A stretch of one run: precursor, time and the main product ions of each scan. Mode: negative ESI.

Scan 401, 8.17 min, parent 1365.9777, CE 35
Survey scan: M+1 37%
mz,intensity
1206.102,100

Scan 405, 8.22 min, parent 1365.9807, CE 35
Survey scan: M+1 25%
mz,intensity
469.934,10
1105.821,43
1205.764,100

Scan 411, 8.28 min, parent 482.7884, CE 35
mz,intensity
191.102,10
336.762,100
438.750,13
459.279,8
465.272,8

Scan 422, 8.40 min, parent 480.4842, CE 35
mz,intensity
189.190,5
190.864,8
290.845,6
329.721,3
334.815,100
336.365,4
336.965,12
354.403,4
380.079,7
389.959,6
390.871,3
406.982,12
417.937,9
433.873,30
435.730,28
436.774,28
461.742,3

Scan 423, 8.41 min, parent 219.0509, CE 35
mz,intensity
130.882,6
173.116,12
174.853,100

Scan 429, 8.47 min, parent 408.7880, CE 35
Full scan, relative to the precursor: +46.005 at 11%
mz,intensity
224.214,15
277.148,37
340.669,13
362.432,100
363.089,99
365.300,12
385.280,54
390.931,19
394.048,23
399.385,19
406.958,19

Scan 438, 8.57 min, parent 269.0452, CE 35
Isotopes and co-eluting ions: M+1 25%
mz,intensity
148.937,21
151.046,12
157.107,3
183.004,7
197.214,3
201.155,23
223.078,100
224.095,7
225.153,57
226.188,13
227.031,7
240.928,4
251.051,9

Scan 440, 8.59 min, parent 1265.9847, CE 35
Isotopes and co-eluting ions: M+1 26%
mz,intensity
1006.199,15
1105.787,100
1153.770,7

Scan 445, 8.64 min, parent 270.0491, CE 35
mz,intensity
148.931,11
150.048,5
151.007,8
167.162,4
169.038,6
178.016,4
184.001,5
184.911,16
197.988,10
199.257,18
208.057,17
211.111,4
215.032,4
223.024,36
224.163,66
225.087,60
226.044,100
227.116,25
227.868,5
239.906,9
243.047,5
251.250,29
252.012,5

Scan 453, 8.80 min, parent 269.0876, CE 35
mz,intensity
149.103,11
150.978,12
183.080,4
184.979,3
201.021,19
223.101,100
225.000,74
226.001,6
226.955,3
240.941,6
251.067,19

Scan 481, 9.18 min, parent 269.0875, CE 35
mz,intensity
117.101,3
149.009,19
151.008,10
163.162,4
181.039,8
184.999,4
201.210,9
207.149,4
209.045,4
222.992,100
225.249,48
226.059,14
227.041,7
227.859,3
241.156,6
250.883,21

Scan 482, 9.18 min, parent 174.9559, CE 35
mz,intensity
130.945,100
146.992,36

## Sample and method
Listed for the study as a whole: Petroselinum crispum, blank sample
Acquired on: LTQ-FT (Thermo Fisher Scientific)
This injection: treatment: greenhouse grown, 34S labeled; organism: Petroselinum crispum; cultivar: Paramount
Dataset: LC-MS analysis of parsley
Accession: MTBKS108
